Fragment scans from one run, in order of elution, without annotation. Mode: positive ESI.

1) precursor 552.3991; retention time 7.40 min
125.1396 524
142.9379 495
173.0182 718
184.0737 951
259.0639 485
263.2036 475
271.2931 475
369.3387 999
451.1501 563
478.3428 883

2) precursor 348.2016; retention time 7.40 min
97.1044 490
112.0272 472
149.0683 407
161.1316 398
195.0906 398
207.0646 462
219.1773 999
223.0456 490
267.1518 416
331.0545 546

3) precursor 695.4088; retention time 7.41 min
97.1024 191
123.0825 210
373.2645 184
393.6835 245
423.2155 191
513.7736 188
532.9562 218
542.4849 188
560.5374 234
695.4119 999

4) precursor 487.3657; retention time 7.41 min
219.1683 398
220.9386 466
235.1390 525
256.2596 999
326.2086 440
348.2075 406
461.1496 415
484.3665 432
485.3738 449
487.3643 974

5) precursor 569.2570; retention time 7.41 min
141.1577 211
165.0227 263
184.0727 385
223.9555 220
348.1852 225
390.8551 211
415.8135 235
444.8606 300
567.3578 281
569.2494 999

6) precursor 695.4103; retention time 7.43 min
214.1825 676
220.9297 764
247.1574 764
314.3030 925
353.2675 999
361.0730 720
367.1835 720
481.2199 764
542.4849 720
579.4166 897

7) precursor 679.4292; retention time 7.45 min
184.0669 59
215.1208 29
245.7430 29
348.1870 42
350.2561 132
350.7576 78
353.2644 999
354.2705 61
481.2286 31
494.5309 28

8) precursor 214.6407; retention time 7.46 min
98.9831 652
101.9495 622
103.9595 479
112.0251 459
127.0236 612
131.0013 999
134.9448 520
167.0293 428
170.9619 489
200.9399 500

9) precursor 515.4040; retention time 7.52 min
231.1422 303
348.1923 351
348.6930 141
350.2002 78
350.2570 999
350.7607 437
367.1903 68
387.2372 90
435.2027 71
510.6144 72

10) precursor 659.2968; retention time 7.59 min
163.1121 217
219.1758 232
267.1210 617
268.1243 206
323.1849 999
324.1884 376
415.1704 475
433.1888 287
471.2374 327
621.3895 217

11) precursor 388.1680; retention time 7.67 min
161.1341 649
222.1257 623
239.2273 752
289.1400 636
298.3367 636
313.2770 999
355.8763 701
358.2214 623
368.3915 869
369.3879 713

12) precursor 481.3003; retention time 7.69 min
200.1999 948
201.2033 239
259.0930 133
308.1873 145
355.2223 999
356.2258 301
357.2345 212
373.2049 131
374.2531 136
381.1857 170

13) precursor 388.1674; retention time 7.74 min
147.1167 999
149.1315 445
184.0772 479
290.8979 453
335.1582 487
343.1979 621
356.6722 503
368.1962 445
373.4067 621
384.2731 487

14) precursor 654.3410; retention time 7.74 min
163.1120 313
267.1207 999
323.1848 565
471.2420 242
527.3067 341
581.2438 744
582.2432 320
637.3001 816
638.3104 440
638.3714 375

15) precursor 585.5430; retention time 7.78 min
181.1958 125
256.2619 382
284.2919 502
304.2592 999
305.2638 502
311.0428 133
312.3241 349
343.1904 175
582.4197 917
583.4293 310

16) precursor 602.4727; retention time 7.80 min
234.1168 466
256.2587 999
263.1447 466
271.2308 449
291.2033 584
300.2866 897
301.2936 593
323.1787 576
491.0518 466
600.4767 618

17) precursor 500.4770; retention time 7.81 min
105.1125 152
147.1208 150
200.1976 315
244.2255 795
245.2305 276
262.2358 271
283.2603 999
284.2653 351
367.2050 170
438.4343 261

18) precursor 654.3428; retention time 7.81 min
259.1674 370
267.1231 999
323.1830 696
379.2390 216
415.1744 225
527.3007 295
581.2414 905
637.3054 656
638.3096 635
650.9426 188

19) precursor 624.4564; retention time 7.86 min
175.1745 826
179.0390 826
310.1418 767
432.7366 913
456.3909 811
469.3047 898
581.2421 999
601.6977 739
621.4000 796
622.3851 941

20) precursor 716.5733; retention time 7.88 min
184.0731 544
191.0886 156
265.2468 154
325.2712 999
326.2740 179
339.2874 181
580.4510 234
660.2943 187
660.4146 165
714.4913 145

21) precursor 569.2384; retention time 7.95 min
169.0608 435
172.8079 389
184.0711 580
185.0713 404
200.1876 397
226.9392 374
289.1801 397
387.2336 442
407.2912 511
566.4705 999

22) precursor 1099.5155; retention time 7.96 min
331.1517 122
468.2533 114
550.4253 114
569.2296 999
569.4908 119
570.2358 446
571.2283 130
572.2231 135
591.5143 114
788.5307 130

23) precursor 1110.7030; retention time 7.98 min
410.9727 218
486.8514 194
555.7911 182
580.4179 999
580.5132 206
581.4174 341
581.4788 178
582.4144 333
872.2356 194
884.1180 170

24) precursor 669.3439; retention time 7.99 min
227.0440 386
279.7115 394
283.2687 401
313.1232 666
369.1830 999
370.1902 575
380.2449 401
496.3644 409
544.9064 409
613.2717 689

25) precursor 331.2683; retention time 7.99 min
95.0827 617
119.0786 833
121.1007 470
133.1024 578
145.1028 999
155.0824 480
215.1569 490
241.1535 558
245.0796 490
268.2553 793

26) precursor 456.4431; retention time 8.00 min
159.1158 358
200.2018 691
218.2244 320
283.2615 999
284.2901 999
285.3010 421
288.6839 327
301.2194 333
353.9695 333
456.4402 559

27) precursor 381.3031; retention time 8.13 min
119.0887 500
122.0412 684
145.0624 518
157.1019 546
209.0790 462
251.1797 518
295.1906 796
313.2057 500
314.2225 546
331.2133 999

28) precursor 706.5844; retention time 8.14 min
184.0730 999
323.1486 66
341.3060 90
397.1251 68
402.7574 76
408.2244 82
425.3180 76
485.1425 72
499.1648 83
703.5035 104

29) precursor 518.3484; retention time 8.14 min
158.9629 721
166.0850 708
262.1983 708
310.6822 777
322.2482 999
337.8607 652
365.7336 763
372.7697 929
387.7439 666
443.3567 708

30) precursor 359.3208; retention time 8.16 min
109.1028 594
123.1156 999
157.1003 465
159.1256 425
201.0837 435
213.1358 485
258.1075 435
295.1844 406
331.2157 415
335.2365 465

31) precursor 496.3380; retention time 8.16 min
184.0772 938
226.9513 999
261.3192 726
264.2015 711
294.9418 757
316.7194 893
354.2459 953
366.1817 726
369.2574 877
410.4770 863

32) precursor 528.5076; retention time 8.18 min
133.0663 95
272.2568 471
273.2519 152
283.2603 597
284.2630 127
290.2619 144
335.7027 99
391.1617 97
503.2423 110
515.2444 999

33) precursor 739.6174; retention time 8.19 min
178.1192 125
184.0723 260
249.1091 123
266.1751 140
351.2424 130
381.2948 999
382.2978 344
383.3056 154
384.3079 125
695.4973 159

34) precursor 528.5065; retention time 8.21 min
244.2211 158
272.2572 434
273.2612 212
283.2622 921
285.2756 153
290.2700 123
300.2892 111
500.2122 109
515.2441 699
528.4994 999

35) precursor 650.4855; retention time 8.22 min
184.0707 666
187.2346 414
259.1896 999
301.2150 398
307.3046 376
311.1660 467
313.2053 483
331.2098 408
392.2861 451
647.4453 414

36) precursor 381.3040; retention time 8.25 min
130.0746 598
131.0007 608
223.0485 546
224.0566 525
315.2086 566
323.2518 844
331.2104 999
343.2371 546
359.2443 669
379.2056 515

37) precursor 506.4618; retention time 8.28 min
82.9123 80
107.0874 79
200.1991 870
201.2019 144
228.2305 999
229.2359 273
256.2618 113
378.2843 80
473.4025 75
506.4556 492

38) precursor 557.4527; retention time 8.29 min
245.1575 59
377.1981 47
378.2878 999
378.3566 39
378.7889 440
379.2900 149
380.2805 47
397.2641 39
398.7972 88
443.2571 44

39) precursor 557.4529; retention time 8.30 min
245.1650 49
288.9239 86
377.6856 49
378.2865 999
378.7903 384
379.2914 73
379.7920 77
387.2464 51
397.0139 50
415.2762 64

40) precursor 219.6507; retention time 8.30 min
98.9740 307
112.9928 307
115.0281 397
131.0003 570
149.0107 999
157.0129 365
161.1369 314
199.0641 307
217.0713 263
217.1035 288

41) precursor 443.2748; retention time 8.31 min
284.2773 166
319.3020 158
323.2262 450
323.2748 178
341.2351 981
341.2737 231
342.2379 394
343.2464 196
359.2427 999
360.2503 593

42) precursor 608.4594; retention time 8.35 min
119.0822 395
256.2638 730
284.2916 479
395.1264 411
427.1909 428
436.2495 403
527.2884 403
559.4517 403
590.5549 999
606.5134 445

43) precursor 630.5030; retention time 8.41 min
121.1049 159
147.1202 159
203.1115 217
284.2925 165
328.3180 281
331.2253 180
448.3544 159
468.3497 183
627.5348 189
630.4992 999

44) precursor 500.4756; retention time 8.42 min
255.2302 195
269.2481 120
270.2782 120
283.2625 783
284.2667 177
311.2919 999
312.2976 155
341.2333 229
344.3217 136
498.4857 166

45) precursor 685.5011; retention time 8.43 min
229.1196 230
264.1728 230
365.2542 226
415.2747 249
530.4548 999
530.5298 373
531.4688 557
532.4713 299
682.5532 331
683.5740 350

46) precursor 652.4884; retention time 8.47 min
137.1344 213
174.1392 190
226.9482 205
257.1684 186
258.1740 201
327.2230 190
366.2396 197
392.2924 279
650.5165 287
652.4799 999

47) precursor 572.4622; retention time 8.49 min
72.9329 122
244.2313 160
256.2661 999
257.2641 197
283.2753 107
296.0636 109
296.2963 105
383.1785 126
383.7433 136
392.8042 101

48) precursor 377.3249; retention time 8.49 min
133.1046 237
135.1216 379
150.1364 237
155.0847 306
157.1003 999
159.1153 250
169.0585 241
237.1642 564
250.1717 241
264.2180 233

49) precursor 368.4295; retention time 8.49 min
135.1107 777
155.0798 999
159.1158 980
174.1259 814
195.8861 777
213.1651 777
225.1955 925
247.7740 777
299.0553 851
313.2181 814

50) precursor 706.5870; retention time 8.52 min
95.0884 141
111.1449 125
133.0862 103
184.0727 999
185.0757 139
282.2819 110
323.1465 110
394.2759 105
667.4752 110
706.5786 110

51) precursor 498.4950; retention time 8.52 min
158.9621 410
228.2278 495
242.2481 984
256.2617 455
269.2452 654
270.2734 350
283.2572 704
284.2686 365
297.2752 519
311.2943 999

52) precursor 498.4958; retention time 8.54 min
123.0166 365
123.1245 378
158.9662 532
181.2174 327
229.2327 340
242.2448 487
270.2682 327
271.2540 320
283.2609 999
311.2928 429

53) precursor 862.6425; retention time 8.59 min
184.0730 999
197.1689 183
199.1316 183
263.1203 292
290.9528 161
439.3162 161
489.1814 161
639.5707 177
791.5580 158
862.6336 192

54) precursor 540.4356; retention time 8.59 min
176.1582 912
184.8880 823
200.9629 859
214.2150 999
228.2295 894
292.3012 999
292.8957 823
319.2063 771
369.3102 912
441.3404 999

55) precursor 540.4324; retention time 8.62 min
193.0790 95
210.0662 97
215.1150 97
230.2347 103
242.2448 99
256.2585 134
257.1436 108
388.6877 143
538.2960 108
540.4263 999

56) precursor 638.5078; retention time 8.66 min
158.9642 153
177.1125 189
284.2940 563
285.3096 153
336.3260 595
337.3345 150
338.3420 365
339.3430 212
599.4130 147
638.5009 999

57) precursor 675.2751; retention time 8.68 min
162.0280 838
365.3189 403
388.1978 999
390.2030 509
515.4644 509
516.4716 490
520.5029 472
642.9293 515
672.4931 515
673.5228 577

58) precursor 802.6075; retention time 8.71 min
146.0629 178
158.9678 183
184.0749 999
226.9521 211
338.3049 183
367.3211 380
368.3173 146
618.5986 173
745.5198 175
781.6557 156

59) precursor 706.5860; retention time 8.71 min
98.9298 179
109.1037 199
111.0422 179
184.0729 999
325.2701 186
341.2976 226
432.2739 165
652.4253 270
667.5651 206
704.5150 209

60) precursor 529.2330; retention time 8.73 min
123.1179 872
141.1602 890
157.0527 872
184.0801 799
195.0019 872
228.2338 799
304.9590 726
377.2179 799
455.3383 999
461.3892 781

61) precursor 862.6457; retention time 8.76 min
55.0184 129
184.0715 999
185.0760 113
288.9281 98
327.1976 119
399.1170 119
534.4769 113
535.5065 106
738.5808 113
793.6099 104

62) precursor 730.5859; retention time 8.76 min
113.0338 158
123.1224 143
177.1652 152
184.0733 999
339.2869 487
340.2886 155
527.1793 183
580.9407 192
609.7852 143
669.4900 177

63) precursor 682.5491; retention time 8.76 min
129.0921 551
184.0666 551
524.3959 476
528.3979 458
530.5272 588
532.4711 579
544.4684 598
544.5535 476
548.5408 625
682.5391 999

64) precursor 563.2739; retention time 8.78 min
158.9606 219
190.0428 200
221.1459 182
226.9535 370
278.9005 170
357.2100 166
503.2451 999
504.2460 401
531.2334 404
532.2344 179

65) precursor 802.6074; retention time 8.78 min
184.0709 999
196.0672 159
291.1969 181
292.0528 161
293.1926 161
338.2988 156
366.2089 153
367.3210 460
380.7492 153
465.2192 534

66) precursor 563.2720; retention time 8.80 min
133.1010 337
205.1005 343
226.9465 674
274.1610 343
400.3341 350
503.2426 805
531.2460 824
532.2433 999
533.2468 400
560.4301 456

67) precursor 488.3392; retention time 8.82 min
187.1369 170
208.9899 154
317.0672 164
322.2626 147
333.2737 167
341.2393 177
394.2687 140
447.2728 154
467.3302 147
488.3324 999

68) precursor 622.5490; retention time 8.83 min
125.1301 557
135.0578 544
216.9250 999
217.0041 607
226.9554 797
250.2255 670
277.1762 645
284.1669 607
300.0886 658
300.2953 518

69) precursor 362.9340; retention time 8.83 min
99.8520 538
121.1071 359
153.0508 487
158.9623 999
218.0455 350
250.2727 341
267.2824 350
300.8875 359
323.1952 427
323.2238 734

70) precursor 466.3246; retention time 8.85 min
98.9813 540
165.1226 574
199.0894 586
241.1382 620
245.0797 609
313.3346 643
327.1870 631
329.2447 999
336.2320 528
341.2324 678

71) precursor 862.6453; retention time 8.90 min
184.0726 999
185.0799 78
186.0773 88
191.1442 71
466.2302 62
552.4124 68
680.5634 68
860.6493 62
860.8912 67
862.6335 224

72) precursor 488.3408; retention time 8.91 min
166.1002 815
211.1141 915
221.1369 999
227.1218 849
346.2286 799
355.2315 882
378.3234 866
389.3600 815
419.3498 882
486.2816 915

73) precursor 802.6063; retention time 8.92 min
107.0834 232
121.1003 304
184.0727 971
338.3069 296
339.3096 340
367.3185 999
368.3267 412
381.3392 292
439.2804 332
745.5211 228

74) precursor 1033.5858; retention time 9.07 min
360.3220 254
411.3689 142
413.2668 999
414.2650 275
417.3716 249
418.3770 157
421.1566 140
643.2918 780
644.2910 230
645.2881 203

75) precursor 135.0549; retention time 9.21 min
119.0602 240
120.0809 999
121.0890 293
122.0915 428

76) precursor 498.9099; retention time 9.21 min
97.1024 387
123.1156 354
158.9639 999
159.9709 467
184.0718 322
226.9531 669
240.2742 370
258.2834 330
284.2948 644
320.8637 362

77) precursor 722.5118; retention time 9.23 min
121.1002 307
164.0111 409
184.0732 999
226.9539 568
561.5220 301
566.5329 397
583.5079 449
681.4782 613
682.4814 307
683.2579 693

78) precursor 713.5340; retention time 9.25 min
262.2518 156
325.2708 896
326.2765 150
339.2899 166
392.2910 144
558.4857 999
559.4919 330
560.4949 186
654.4506 275
655.4408 148

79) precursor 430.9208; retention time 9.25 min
144.0935 290
154.9385 314
158.9653 999
185.0364 327
226.9448 389
236.1938 308
303.1344 271
311.2914 265
369.2711 278
429.2475 271

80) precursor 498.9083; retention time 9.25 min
117.0892 220
158.9636 405
184.0664 215
213.2433 202
224.9357 284
226.9500 999
283.2583 465
284.2601 228
300.8946 202
312.3215 237

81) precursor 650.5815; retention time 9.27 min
104.1075 999
133.0952 830
226.9472 923
265.2660 784
277.1484 876
357.2467 815
372.3808 692
398.8771 861
506.4910 815
648.6243 799

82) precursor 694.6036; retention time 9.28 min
93.0704 483
141.1670 449
144.0170 390
311.2938 483
345.1777 440
388.3618 508
557.4566 432
558.5043 406
574.4782 999
630.5416 390

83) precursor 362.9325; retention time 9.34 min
131.0883 373
158.9620 999
226.9517 600
228.9628 303
253.1880 266
265.1044 278
318.2008 335
322.8941 266
346.2876 310
361.2633 278

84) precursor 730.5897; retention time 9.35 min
184.0726 999
307.2979 232
339.2869 697
340.2906 442
378.1026 171
392.2853 190
576.4974 179
577.4769 160
589.5588 154
678.4425 207

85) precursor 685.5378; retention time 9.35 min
95.0903 178
123.0979 162
200.2413 214
374.8224 162
512.4841 409
517.4769 165
530.4902 999
531.4971 373
535.4938 184
542.4850 388

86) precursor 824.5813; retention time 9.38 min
174.9377 170
184.0722 999
185.0743 174
207.9998 272
226.9516 324
289.1399 193
302.3004 174
307.2937 170
760.5170 213
822.5852 167

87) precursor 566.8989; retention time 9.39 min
71.9156 145
158.9606 360
203.1452 151
226.9520 999
240.2646 154
284.2929 163
328.3173 183
366.9055 180
448.8593 148
563.5246 197

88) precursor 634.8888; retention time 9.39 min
135.0021 193
158.9628 444
187.1121 172
226.9521 999
239.2545 183
251.2613 217
402.2740 186
497.3261 183
589.5436 186
631.4747 183

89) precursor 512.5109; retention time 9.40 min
212.2429 249
255.2081 235
256.2626 999
257.2712 355
283.2600 457
296.1731 315
303.2386 226
306.8827 222
478.4910 577
512.5060 440

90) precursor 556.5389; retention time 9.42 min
76.9478 90
226.9505 138
256.2776 82
269.2499 83
270.2836 159
283.2613 610
284.2724 230
311.2917 999
312.3008 136
508.5315 80

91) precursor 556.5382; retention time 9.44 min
158.9630 114
283.2615 690
284.0461 98
284.2611 207
311.2929 999
312.3010 299
354.3178 91
377.2067 98
441.2957 107
554.3633 101

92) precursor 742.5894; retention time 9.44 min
120.9889 135
161.1370 155
164.0080 396
184.0721 999
226.9492 177
293.2826 157
352.2430 130
363.2917 199
476.3075 145
742.5801 490

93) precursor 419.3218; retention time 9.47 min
132.9899 212
149.0232 999
150.0707 186
169.0431 199
221.1192 173
281.2404 173
318.2899 169
331.2214 138
360.1972 160
417.3079 173

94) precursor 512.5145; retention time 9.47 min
226.2655 282
228.2335 594
256.2640 885
258.2198 302
283.2611 999
290.1287 287
311.2938 351
426.2083 247
478.4995 569
512.5089 633

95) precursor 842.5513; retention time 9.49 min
104.1057 297
184.0717 830
226.9518 410
421.3320 292
462.2187 282
466.3415 266
655.4889 307
774.5464 999
775.5559 384
840.5108 287

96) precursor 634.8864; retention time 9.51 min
109.0966 124
158.9649 184
226.9515 999
250.2550 129
283.2605 212
354.3510 149
363.1208 151
363.9323 127
430.8152 182
598.9107 132

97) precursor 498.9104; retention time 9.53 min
158.0189 193
158.9641 999
197.0767 165
212.2346 185
226.9501 397
230.9296 189
304.0915 173
441.0060 213
442.2976 185
456.3577 221

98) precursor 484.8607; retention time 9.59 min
93.9090 398
283.0744 435
283.7809 426
302.3283 481
418.3890 416
423.4121 370
440.3416 444
441.2935 999
442.3137 740
482.2548 416

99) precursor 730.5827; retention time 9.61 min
184.0737 758
262.2536 369
309.1268 362
339.2884 992
554.4910 402
572.5035 999
573.5043 858
589.5556 396
728.5430 355
730.5808 731

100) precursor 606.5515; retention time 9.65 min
107.0834 69
158.9678 74
325.3688 74
327.1903 66
456.3659 82
457.2458 66
503.4171 68
593.2488 88
604.5411 68
606.5433 999

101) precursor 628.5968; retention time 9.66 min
110.1031 722
226.9661 845
318.2720 646
361.2661 722
446.8852 722
556.5309 722
562.5409 692
581.7271 999
584.5416 692
609.4413 830

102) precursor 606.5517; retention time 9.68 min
137.0623 177
300.2816 147
306.2773 177
318.3578 167
340.3148 151
506.8690 167
545.5016 160
550.0076 157
603.4717 154
606.5428 999

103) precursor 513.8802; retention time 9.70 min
107.9664 169
193.0908 169
226.9496 261
243.0853 175
256.2591 258
350.9496 165
511.3562 165
511.5640 175
511.8478 179
513.8759 999

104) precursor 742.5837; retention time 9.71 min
184.0720 999
185.0886 258
279.1205 244
347.2075 318
353.3084 322
363.2874 502
591.3676 262
676.4390 309
739.5297 276
742.5814 267

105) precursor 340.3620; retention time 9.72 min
97.0674 740
102.0944 943
116.1083 999
135.0000 907
144.1369 684
156.1420 907
200.1940 648
242.2515 574
262.2403 684
318.2761 611

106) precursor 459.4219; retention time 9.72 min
139.0393 999
163.1098 902
184.0750 886
190.0486 757
200.1940 612
238.9504 580
247.0955 661
401.3857 612
443.3611 580
457.3775 612

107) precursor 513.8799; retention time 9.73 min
182.0003 272
226.9539 555
251.1293 242
256.2646 474
308.8969 227
311.2891 232
478.7939 247
510.5485 560
512.3466 227
513.8747 999

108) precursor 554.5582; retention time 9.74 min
226.9631 81
270.2782 304
271.2838 105
283.2656 369
284.2649 187
284.2932 331
297.2790 223
298.3103 183
311.2931 999
312.2963 296

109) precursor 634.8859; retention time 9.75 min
158.9635 168
187.0714 68
226.9496 999
294.9351 92
312.3283 71
354.3362 79
357.3490 69
458.8380 69
564.3257 69
565.3704 71

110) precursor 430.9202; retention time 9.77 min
90.9747 281
158.9626 999
159.9698 269
193.0762 281
226.9585 664
254.0052 335
268.0694 251
277.1392 263
343.2778 269
347.1691 257

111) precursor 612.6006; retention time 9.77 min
158.9602 257
283.2609 328
311.2931 549
312.2945 177
312.3213 199
328.3223 999
336.3240 202
356.3495 613
357.3496 225
610.5504 318

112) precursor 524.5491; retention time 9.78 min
240.2673 999
241.2735 386
258.2762 284
259.2806 235
268.2977 561
269.2997 284
283.2603 540
311.2937 431
313.3165 179
492.5085 245

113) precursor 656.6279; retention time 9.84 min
103.0551 268
116.1078 260
119.0856 658
133.0792 238
200.9570 234
372.3470 277
373.3516 316
590.5457 337
654.5005 428
656.6228 999

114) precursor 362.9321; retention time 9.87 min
105.9443 231
158.9636 999
159.9727 187
161.9713 217
195.1633 182
233.1172 261
237.1491 276
275.1996 167
292.1653 212
361.2158 418

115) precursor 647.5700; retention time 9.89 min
123.1157 230
173.0935 205
239.9689 256
250.2455 239
262.2522 628
263.2664 218
306.2909 226
342.2802 226
645.4866 295
647.5605 999

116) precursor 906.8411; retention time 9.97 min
158.9656 164
216.9220 206
226.9456 835
285.1118 161
323.1007 203
362.9211 384
430.9134 999
498.8991 409
568.1098 168
769.6106 168

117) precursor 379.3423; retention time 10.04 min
107.9661 999
109.0663 614
119.0864 510
143.0808 479
147.1117 479
157.0951 437
237.1060 468
251.1007 500
321.1742 427
363.1703 541

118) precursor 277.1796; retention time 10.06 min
164.1044 322
169.9677 999
212.0156 494
254.0627 344
256.0670 129

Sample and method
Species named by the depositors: Bryozoan and Tunicates
Mass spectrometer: maXis
Preparation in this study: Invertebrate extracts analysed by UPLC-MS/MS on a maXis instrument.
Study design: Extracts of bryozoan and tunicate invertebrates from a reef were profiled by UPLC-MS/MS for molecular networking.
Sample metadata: method: UPLC-MS/MS, maXis; material: invertebrate extract (bryozoan or tunicate)
Study: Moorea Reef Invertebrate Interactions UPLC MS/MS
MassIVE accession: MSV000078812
